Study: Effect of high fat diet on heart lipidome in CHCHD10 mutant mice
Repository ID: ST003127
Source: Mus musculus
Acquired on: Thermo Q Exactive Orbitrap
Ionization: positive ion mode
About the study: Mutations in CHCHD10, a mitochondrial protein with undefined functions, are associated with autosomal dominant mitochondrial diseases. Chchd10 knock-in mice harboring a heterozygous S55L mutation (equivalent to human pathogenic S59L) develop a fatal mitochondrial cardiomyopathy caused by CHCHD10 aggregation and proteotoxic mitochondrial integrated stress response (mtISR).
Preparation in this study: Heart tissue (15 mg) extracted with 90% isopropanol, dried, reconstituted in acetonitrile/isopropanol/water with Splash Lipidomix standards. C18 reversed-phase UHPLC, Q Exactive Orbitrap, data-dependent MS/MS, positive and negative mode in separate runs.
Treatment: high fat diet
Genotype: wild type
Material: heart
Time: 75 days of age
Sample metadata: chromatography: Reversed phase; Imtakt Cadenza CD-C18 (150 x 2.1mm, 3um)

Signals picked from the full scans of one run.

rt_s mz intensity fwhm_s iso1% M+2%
390 509.334 1.1e7 9 26 5
393 480.311 5.1e7 8 26 4
393 548.370 1.8e7 8 32 -
393 502.290 7.4e6 8 27 5
395 480.344 1.5e8 8 27 5
395 502.326 1.0e7 8 27 4
397 583.324 1.3e7 8 31 7
397 601.334 8.2e6 8 32 7
401 682.363 1.7e7 7 42 9
402 654.331 2.9e7 7 37 8
402 637.305 2.5e7 7 38 7
402 426.357 1.5e7 8 27 4
406 482.361 1.3e7 8 27 5
406 506.361 1.1e7 10 31 6
407 452.373 1.8e7 11 30 5
407 510.355 1.4e7 8 28 5
414 438.298 2.9e7 8 24 4
414 508.376 7.1e6 8 27 4
420 428.374 1.8e7 8 28 4
424 464.314 1.7e7 8 25 4
425 454.389 1.0e7 8 31 5
427 298.347 1.4e7 11 22 2
430 524.372 2.0e7 10 30 5
431 284.331 7.5e6 10 21 2
438 472.400 8.7e6 12 30 5
448 562.326 2.5e7 14 30 8
449 524.371 1.9e9 9 30 5
449 1047.733 1.8e8 7 55 19
449 1069.715 4.4e7 8 59 20
450 546.352 8.3e7 14 29 5
454 550.386 1.0e7 8 28 5
459 784.577 8.1e6 9 44 11
466 740.551 1.4e7 8 46 11
468 482.324 1.8e8 9 26 5
468 963.640 2.6e7 7 53 17
468 504.306 2.6e7 12 27 4
468 985.622 9.6e6 8 56 15
468 520.280 7.2e6 11 28 6
474 696.525 2.2e7 8 40 9
483 652.500 2.2e7 9 39 9
493 608.473 1.7e7 10 36 8
502 902.394 1.5e7 8 58 18
503 885.367 1.7e7 8 58 18
504 564.447 1.4e7 10 35 7
509 466.329 2.6e7 10 26 4
518 520.422 7.3e6 10 33 6
748 338.341 5.2e7 11 24 3
748 675.675 2.3e7 10 48 11
759 828.553 9.9e6 18 53 16
782 878.568 1.9e7 11 58 19
793 804.553 9.4e6 12 51 15
811 778.537 1.8e7 12 48 -
820 854.567 5.7e7 12 57 17
820 780.551 1.7e7 12 48 12
835 804.552 3.4e7 28 51 -
850 701.557 1.9e7 13 43 15
850 754.536 1.0e7 12 49 14
851 869.526 1.0e7 19 - -
852 830.502 8.5e6 15 50 22
854 830.567 2.1e9 13 53 15
854 852.548 7.8e7 19 52 16
859 868.523 1.7e7 20 - -
864 876.557 1.3e7 12 47 17
864 599.502 1.2e7 12 45 12
865 780.552 3.2e7 22 50 14
866 881.513 7.0e6 13 54 18
873 902.573 2.0e7 13 55 17
873 625.518 1.6e7 13 44 10
873 885.546 8.2e6 13 54 17
874 804.552 5.2e7 12 51 -
874 907.528 1.2e7 13 51 18
874 762.505 8.9e6 12 48 18
875 730.536 3.3e7 13 47 11
876 880.583 7.6e6 12 55 23
887 792.552 2.6e7 13 50 14
889 856.583 3.2e7 13 55 17
893 828.549 5.5e7 14 52 -
893 844.523 1.3e7 13 48 23
894 806.568 9.2e8 14 52 15
898 878.572 8.1e6 14 50 -
898 601.518 7.4e6 13 41 13
901 854.565 8.0e6 16 56 -
902 832.583 1.7e8 13 53 16
902 818.567 1.5e7 14 50 19
905 788.521 1.7e8 12 50 14
905 756.552 7.6e7 15 48 12
905 780.553 3.8e7 13 48 -
906 810.502 2.6e7 14 51 13
908 689.558 2.1e7 12 43 11
920 820.523 8.7e6 14 54 24
921 804.549 4.2e7 14 50 -
921 814.573 1.6e7 13 52 -
922 782.568 6.7e8 13 49 13
924 570.546 2.0e7 12 37 8
924 847.602 1.1e7 12 43 14
924 852.557 7.7e6 13 47 -
927 768.553 1.3e7 13 49 14
931 575.503 2.9e7 11 41 8
931 764.543 1.9e7 11 45 12
931 882.599 9.8e6 13 57 18
933 769.498 1.2e7 12 46 12
933 747.516 7.8e6 11 46 12
935 531.407 1.3e7 21 34 5
940 794.568 1.4e7 18 49 15
940 788.557 1.0e7 13 50 -
944 786.503 7.5e6 12 45 -
945 764.521 3.9e7 13 49 14
947 755.555 3.2e7 14 - -
947 858.599 2.3e7 12 58 17
949 756.554 5.8e7 12 40 11
950 854.565 2.0e7 8 54 18
951 744.552 1.5e7 10 44 13
951 790.537 1.4e7 10 50 13
954 828.549 5.5e7 31 51 -
954 844.524 1.1e7 8 54 20
958 806.631 3.5e7 15 - -
958 806.669 1.9e7 14 - -
960 806.568 7.1e9 16 51 15
965 570.546 3.2e7 13 39 9
965 759.587 1.5e7 13 45 18
970 770.567 1.0e7 16 43 14
971 832.583 8.8e8 13 55 16
971 928.589 2.5e7 10 57 18
971 740.521 2.3e7 10 48 -
971 651.534 1.8e7 10 48 13
971 911.561 1.1e7 10 52 21
972 854.564 1.6e7 13 60 18
975 772.526 4.9e7 12 52 13
981 706.537 1.1e8 13 42 10
982 725.556 3.3e7 9 44 12
986 703.574 8.9e8 12 46 10
986 858.599 6.9e7 9 58 18
988 858.526 1.6e7 9 51 16
989 651.534 8.6e6 14 44 12
990 836.542 3.4e8 13 55 15
990 738.646 2.1e8 11 44 11
990 732.553 1.0e8 25 48 11
990 737.640 9.0e6 13 - -
995 804.550 2.7e7 10 50 -
996 782.568 5.2e9 13 49 14
998 782.450 7.0e6 10 - -
1002 909.544 7.6e6 15 72 25
1003 904.589 3.6e8 13 54 16
1003 627.534 3.5e8 13 43 10
1003 729.589 7.1e7 13 49 12
1004 808.583 2.6e9 14 51 15
1004 887.563 1.7e8 13 50 16
1005 820.582 9.8e6 16 - -
1007 764.521 1.0e9 10 49 14
1007 623.503 1.5e7 10 45 10
1008 930.604 1.3e7 11 57 -
1008 653.549 1.0e7 10 49 14
1008 786.502 7.9e6 10 48 -
1010 834.599 1.6e8 10 55 15
1011 748.526 9.6e6 11 - -
1012 649.518 1.1e7 10 52 -
1012 812.518 7.6e6 7 45 -
1013 790.538 9.0e8 10 50 14
1016 790.572 1.4e9 11 51 14
1018 758.569 4.3e9 14 47 13
1018 780.551 1.5e7 22 51 -
1020 758.497 2.9e7 14 44 12
1021 812.542 7.2e7 13 49 14
1021 603.534 4.3e7 11 46 12
1021 880.590 3.5e7 11 44 14
1021 863.563 1.7e7 13 61 23
1024 766.558 6.0e7 11 48 12
1024 749.533 2.5e7 11 49 16
1025 784.584 2.2e9 13 50 14
1025 816.588 2.0e8 13 51 -
1025 577.518 1.2e8 11 44 9
1025 820.583 1.0e8 11 50 14
1026 838.557 2.4e7 11 51 15
1027 816.553 1.5e7 11 49 15
1034 705.589 6.2e7 10 47 11
1034 796.581 9.6e6 12 53 16
1036 814.573 8.2e6 9 52 -
1038 792.589 8.3e8 10 50 14
1038 740.522 1.9e8 10 46 11
1040 818.604 1.5e8 11 51 14
1040 788.547 1.8e7 17 48 -
1041 808.584 1.5e9 11 52 22
1041 603.534 3.1e7 21 41 -
1042 720.553 1.9e7 11 49 13
1042 860.615 8.8e6 30 59 -
1043 766.538 4.8e8 10 49 12
1043 830.566 1.2e7 14 - -
1044 625.519 7.4e6 10 44 -
1046 753.613 4.2e8 11 44 11
1047 834.599 1.5e8 23 53 -
1047 717.590 4.3e7 11 41 12
1047 752.606 2.6e7 10 - -
1048 906.605 3.4e7 10 46 15
1049 792.555 3.2e7 15 47 16
1049 629.550 3.1e7 10 49 12
1049 889.579 1.4e7 11 55 21
1050 766.573 1.0e9 12 50 14
1051 746.569 4.0e7 14 45 11
1054 804.588 1.6e7 10 43 -
1054 814.571 8.7e6 7 54 -
1055 792.588 7.7e8 12 51 -
1055 796.583 1.4e8 10 51 14
1057 716.522 8.5e7 11 43 11
1057 822.599 2.8e7 11 48 16
1060 770.508 2.0e7 13 49 15
1062 748.527 1.7e9 10 49 13
1062 743.606 1.1e7 9 35 10
1062 607.508 1.1e7 11 54 9
1062 849.647 7.0e6 8 39 -
1063 742.538 9.5e7 10 47 12
1063 838.558 4.4e7 11 52 14
1063 778.536 3.0e7 9 49 16
1066 814.558 1.9e7 13 44 -
1067 774.542 7.6e8 11 50 14
1069 768.589 2.3e8 9 47 13
1069 796.525 1.2e7 8 54 15
1070 794.604 3.0e8 8 49 13
1070 742.573 2.3e8 8 48 13
1070 772.584 6.7e7 10 49 6
1070 804.588 2.4e7 8 53 18
1070 799.604 8.7e6 8 - -
1073 810.600 3.7e8 13 52 17
1073 860.615 2.8e7 14 52 -
1073 820.621 1.9e7 9 49 12
1077 834.600 7.4e9 15 53 16
1079 834.706 1.7e7 14 46 -
1079 629.548 7.2e6 10 53 -
1080 766.537 1.1e8 11 51 15
1080 536.165 1.8e7 10 51 36
1083 711.565 8.6e7 10 41 10
1085 792.553 1.4e8 10 50 14
1086 856.581 3.0e7 18 59 17
1088 792.589 1.8e8 9 55 -
1088 744.589 6.9e7 9 45 12
1088 508.581 7.3e6 10 40 -
1089 806.604 7.1e6 9 42 -
1089 746.509 6.9e6 8 52 -
1090 724.527 3.0e8 10 46 12
1090 770.604 3.6e7 9 51 10
1090 754.537 1.3e7 9 50 -
1091 756.550 1.3e7 9 43 -
1093 734.569 1.7e9 8 46 12
1093 818.604 1.6e7 11 52 -
1093 822.599 1.3e7 8 59 18
1093 772.524 7.9e6 9 38 -
1094 750.542 3.3e8 10 48 13
1094 840.573 2.8e7 9 46 14
1095 782.566 2.2e7 13 48 -
1095 734.621 8.3e6 14 45 -
1096 760.641 2.0e7 13 43 -
1098 760.584 4.4e9 11 48 12
1098 731.605 4.0e8 11 45 11
1098 513.537 7.5e7 10 39 7
1098 531.547 4.1e7 9 36 8
1098 776.557 3.8e7 10 55 -
1103 810.599 6.0e9 13 51 15
1104 832.580 2.0e7 10 52 -
1108 836.614 1.0e9 11 53 16
1108 768.553 1.4e7 13 - -
1110 818.568 1.3e7 11 53 -
1111 700.526 2.7e7 10 45 13
1111 762.542 2.6e7 11 53 13
1111 783.638 7.5e6 10 47 -
1111 769.557 7.0e6 11 27 -
1112 792.552 3.1e9 10 50 14
1112 757.621 1.4e8 10 47 13
1112 651.534 4.6e7 10 44 12
1112 752.558 1.8e7 11 50 21
1112 814.534 1.8e7 14 - -
1116 790.558 2.0e7 14 55 -
1116 726.543 2.0e7 11 52 -
1116 815.536 9.0e6 11 39 -
1116 778.572 7.8e6 11 - -
1119 818.604 1.5e8 11 55 -
1119 794.603 7.8e7 14 55 -
1120 786.600 5.1e9 11 49 13
1121 605.549 1.0e7 11 - -
1125 848.615 4.5e7 11 55 20
1127 750.542 1.2e8 10 50 -
1127 808.580 3.3e7 14 51 -
1129 718.537 3.8e7 11 47 12
1129 776.558 3.4e7 9 51 -
1129 682.539 1.3e7 9 45 14
1129 824.615 9.2e6 14 - -
1132 862.630 1.2e8 9 52 19
1133 791.537 8.6e6 17 - -
1134 820.620 8.7e7 20 52 21
1134 796.619 7.3e7 14 49 15
1135 768.553 2.4e9 11 48 13
1135 627.534 4.3e7 11 40 10
1136 738.543 7.8e6 10 51 16
1136 869.671 7.3e6 11 44 18
1137 836.615 2.0e9 11 54 16
1137 733.621 2.1e7 13 47 11
1137 790.532 1.8e7 17 - -
1139 794.568 1.6e8 10 49 14
1140 748.584 2.1e7 10 44 9
1142 812.615 1.2e9 11 51 14
1142 718.573 6.1e7 10 43 -
1142 790.610 1.9e7 10 55 -
1143 774.599 1.1e8 13 51 14
1144 744.589 1.9e8 10 42 -
1144 794.604 1.5e8 12 51 -
1145 745.621 9.2e7 12 49 13
1145 792.625 7.6e6 10 65 -
1148 824.614 6.9e7 10 51 14
1149 850.629 1.4e7 9 54 16
1149 766.535 8.1e6 8 48 -
1149 829.678 6.9e6 10 50 -
1150 744.553 4.3e8 9 47 12
1150 538.519 1.6e7 11 38 9
1150 603.535 9.9e6 10 53 9
1151 802.573 3.7e7 10 53 18
1151 520.508 2.7e7 11 39 8
1151 782.567 1.4e7 14 51 -
1152 806.568 1.8e7 11 51 -
1153 776.558 1.8e9 10 50 14
1153 720.589 7.8e7 10 40 10
1153 635.539 1.1e7 10 46 13
1155 752.558 9.6e7 10 48 -
1155 771.637 4.0e7 10 40 11
1155 658.539 1.5e7 9 46 10
1156 746.604 1.6e8 11 47 12
1158 798.539 2.3e7 15 55 -
1159 796.619 5.8e7 10 53 15
1159 684.555 1.4e7 10 46 16
1160 800.615 6.3e7 12 50 13
1160 770.605 3.8e7 12 49 -
1161 838.630 1.2e9 10 54 16
1161 822.635 3.3e7 12 56 15
1161 610.183 3.2e7 9 57 34
1161 546.524 1.0e7 9 41 10
1161 860.612 1.0e7 8 54 -
1161 564.534 9.1e6 10 35 13
1164 862.630 5.6e7 12 55 -
1165 766.610 8.5e6 10 51 -
1165 337.273 8.1e6 20 28 -
1166 794.568 9.1e8 10 51 14
1166 653.549 1.1e7 10 50 12
1167 608.524 9.1e6 14 41 8
1168 816.550 1.8e7 12 48 15
1170 770.568 6.5e7 10 45 12
1170 864.644 2.7e7 14 56 16
1173 820.619 2.7e7 9 58 -
1173 772.620 2.7e7 10 56 14
1174 634.540 9.4e7 8 44 11
1174 782.568 1.6e7 9 48 -
1174 850.630 1.1e7 8 64 16
1174 617.513 9.9e6 8 47 11
1175 663.453 2.6e8 8 47 11
1175 764.573 1.2e8 8 55 15
1175 1187.749 5.8e7 9 69 28
1175 750.558 5.0e7 8 52 -
1175 680.479 4.7e7 8 50 10
1175 599.503 3.6e7 10 43 9
1175 774.542 8.4e6 12 50 -
1175 736.543 7.7e6 8 49 13
1176 762.600 7.0e8 9 46 12
1176 752.558 4.9e8 9 48 12
1176 702.542 2.7e7 9 45 12
1176 1169.737 1.8e7 9 72 31
1178 778.573 1.9e8 11 50 -
1182 788.615 3.3e9 14 50 14
1185 759.637 8.3e8 10 50 12
1186 781.620 9.5e6 14 52 18
1188 811.667 1.4e8 12 50 14
1188 536.612 2.6e7 10 38 8
1189 796.583 1.1e8 9 51 15
1189 755.578 9.0e6 10 29 -
1190 814.630 7.2e8 12 51 15
1190 820.583 8.2e6 9 56 -
1191 780.589 3.1e7 10 44 11
1191 790.575 7.0e6 9 63 -
1193 785.652 2.4e8 10 49 14
1193 728.558 1.2e8 9 46 12
1193 658.540 3.8e7 9 45 20
1194 515.412 7.7e6 9 31 -
1196 537.535 9.6e7 9 36 7
1196 684.555 3.3e7 10 51 -
1196 638.655 2.3e7 9 45 10
1196 624.640 8.7e6 9 41 9
1197 822.634 1.3e7 21 54 -
1198 807.634 7.7e6 14 52 -
1201 844.643 9.1e6 16 67 -
1203 778.574 9.6e7 9 51 -
1203 800.555 1.4e7 9 50 -
1204 874.667 1.4e7 9 58 18
1204 720.553 8.8e6 9 38 9
1208 746.569 6.9e7 9 46 12
1210 824.651 1.3e7 11 55 13
1210 864.646 7.6e6 11 58 -
1211 831.694 2.8e7 11 51 16
1211 848.651 1.2e7 12 58 -
1214 802.630 6.6e7 12 51 14
1214 761.651 2.2e7 12 48 14
1214 776.615 8.2e6 9 52 22
1215 684.202 7.8e7 8 66 49
1215 840.646 2.4e7 13 53 16
1215 772.584 1.6e7 12 45 -
1216 634.540 1.9e7 11 41 11
